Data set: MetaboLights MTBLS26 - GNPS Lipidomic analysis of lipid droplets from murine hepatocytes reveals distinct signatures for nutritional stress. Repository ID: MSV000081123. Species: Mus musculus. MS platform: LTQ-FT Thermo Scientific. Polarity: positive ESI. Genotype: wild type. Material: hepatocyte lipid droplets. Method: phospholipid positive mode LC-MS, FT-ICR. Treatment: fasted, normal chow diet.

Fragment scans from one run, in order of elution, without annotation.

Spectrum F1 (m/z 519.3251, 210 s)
184.051, 5.14 | 459.250, 15.70 | 460.183, 100.00 | 501.281, 14.94

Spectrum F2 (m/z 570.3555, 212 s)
184.009, 55.03 | 551.331, 23.85 | 552.297, 100.00

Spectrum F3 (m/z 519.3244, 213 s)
459.247, 16.87 | 460.236, 100.00 | 501.341, 13.61

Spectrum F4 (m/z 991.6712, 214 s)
478.289, 32.47 | 496.294, 100.00 | 510.376, 7.00 | 599.231, 15.11

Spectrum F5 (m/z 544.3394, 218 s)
183.980, 58.35 | 485.228, 29.66 | 526.279, 100.00

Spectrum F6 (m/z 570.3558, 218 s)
183.987, 53.47 | 185.013, 5.32 | 551.344, 23.74 | 552.302, 100.00

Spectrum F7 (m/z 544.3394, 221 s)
183.973, 97.61 | 485.205, 22.08 | 526.293, 100.00

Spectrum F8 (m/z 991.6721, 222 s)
478.307, 34.38 | 496.296, 100.00 | 510.314, 7.62 | 599.229, 15.17

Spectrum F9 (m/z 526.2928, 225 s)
124.983, 28.86 | 131.094, 5.84 | 181.019, 100.00 | 185.095, 5.46 | 203.225, 5.32
235.086, 5.94 | 269.272, 8.27 | 465.286, 48.71 | 467.100, 9.11 | 507.394, 54.98
508.243, 40.65

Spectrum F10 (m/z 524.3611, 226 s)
183.943, 26.25 | 185.090, 10.26 | 186.015, 9.18 | 463.141, 19.53 | 481.218, 13.96
506.290, 100.00

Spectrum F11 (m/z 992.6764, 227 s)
478.340, 34.33 | 479.338, 15.06 | 496.289, 100.00 | 497.284, 47.49 | 510.335, 8.16
599.230, 15.28 | 600.345, 9.55

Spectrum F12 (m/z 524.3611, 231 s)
183.978, 22.51 | 184.968, 13.42 | 185.977, 8.01 | 463.228, 16.66 | 481.229, 8.93
506.294, 100.00

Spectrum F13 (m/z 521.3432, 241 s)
183.980, 38.28 | 185.009, 9.18 | 502.343, 19.58 | 503.305, 100.00

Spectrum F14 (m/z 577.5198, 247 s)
135.097, 8.47 | 137.145, 5.33 | 149.116, 10.00 | 151.125, 5.44 | 163.079, 4.66
164.954, 7.13 | 221.146, 5.81 | 239.093, 30.47 | 247.196, 21.46 | 265.166, 100.00
297.364, 4.99 | 313.334, 27.98 | 321.298, 17.29 | 355.051, 6.22 | 503.543, 13.51
519.242, 64.79 | 521.346, 7.37 | 531.129, 7.41 | 532.123, 21.46 | 559.384, 9.28
560.154, 23.46

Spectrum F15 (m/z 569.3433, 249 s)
183.956, 35.50 | 184.999, 7.92 | 339.231, 10.49 | 551.305, 100.00

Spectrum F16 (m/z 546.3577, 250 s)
183.989, 53.91 | 487.230, 23.14 | 528.302, 100.00 | 529.196, 16.35

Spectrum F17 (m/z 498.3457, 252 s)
183.973, 24.26 | 184.982, 11.32 | 186.021, 8.10 | 437.161, 29.35 | 478.323, 5.41
480.302, 100.00

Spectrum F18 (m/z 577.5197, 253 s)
135.160, 10.19 | 137.092, 5.61 | 149.140, 10.77 | 151.039, 7.24 | 165.113, 4.13
221.190, 11.12 | 239.055, 29.54 | 247.181, 20.54 | 255.303, 4.48 | 265.162, 100.00
313.274, 36.33 | 321.353, 12.85 | 341.268, 4.41 | 355.007, 6.30 | 503.425, 12.70
518.240, 5.19 | 519.236, 77.88 | 531.239, 11.33 | 532.221, 18.62 | 541.476, 5.49
559.460, 4.12 | 560.342, 14.21

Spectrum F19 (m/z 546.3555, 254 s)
183.983, 44.02 | 487.233, 28.42 | 528.327, 100.00 | 529.314, 8.53

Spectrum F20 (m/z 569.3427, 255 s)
183.974, 33.50 | 184.986, 7.18 | 339.258, 18.71 | 550.349, 4.07 | 551.311, 100.00

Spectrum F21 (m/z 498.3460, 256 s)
183.965, 20.39 | 184.963, 8.64 | 185.954, 7.50 | 437.214, 11.93 | 478.264, 5.04
480.307, 100.00

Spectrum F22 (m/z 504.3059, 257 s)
443.230, 100.00 | 445.226, 14.06 | 461.192, 90.09 | 486.203, 19.59

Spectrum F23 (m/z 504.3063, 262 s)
443.239, 100.00 | 445.214, 13.05 | 461.216, 96.53 | 486.202, 19.89

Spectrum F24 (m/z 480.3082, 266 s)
339.210, 65.82 | 419.197, 7.95 | 420.176, 7.87 | 421.257, 18.14 | 435.206, 18.18
462.154, 100.00

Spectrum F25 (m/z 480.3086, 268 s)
240.096, 4.12 | 339.220, 59.77 | 419.060, 4.79 | 420.246, 8.60 | 421.327, 30.30
435.212, 15.60 | 461.650, 5.01 | 462.153, 100.00

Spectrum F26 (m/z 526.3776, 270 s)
167.911, 4.39 | 183.992, 13.33 | 184.986, 5.92 | 465.199, 100.00 | 508.310, 63.82
509.211, 6.02

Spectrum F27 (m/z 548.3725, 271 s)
183.992, 36.35 | 487.208, 4.60 | 488.355, 4.97 | 489.250, 18.75 | 530.312, 100.00

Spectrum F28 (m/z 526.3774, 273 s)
183.972, 16.19 | 184.978, 6.57 | 185.972, 4.76 | 465.219, 100.00 | 508.308, 75.05
509.229, 4.13

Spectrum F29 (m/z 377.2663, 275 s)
133.047, 11.08 | 151.126, 9.72 | 177.184, 8.47 | 194.986, 100.00 | 318.273, 5.49
319.213, 10.38 | 331.218, 6.40 | 333.133, 8.58 | 345.348, 10.21 | 349.181, 6.01
358.270, 5.75 | 359.217, 33.76

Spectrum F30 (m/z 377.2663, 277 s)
89.030, 13.33 | 133.083, 19.81 | 177.189, 5.25 | 195.116, 100.00 | 271.282, 6.30
317.277, 11.33 | 331.405, 4.92 | 333.231, 14.53 | 345.327, 7.24 | 349.208, 6.69
359.338, 24.88 | 362.226, 4.00 | 367.911, 4.26
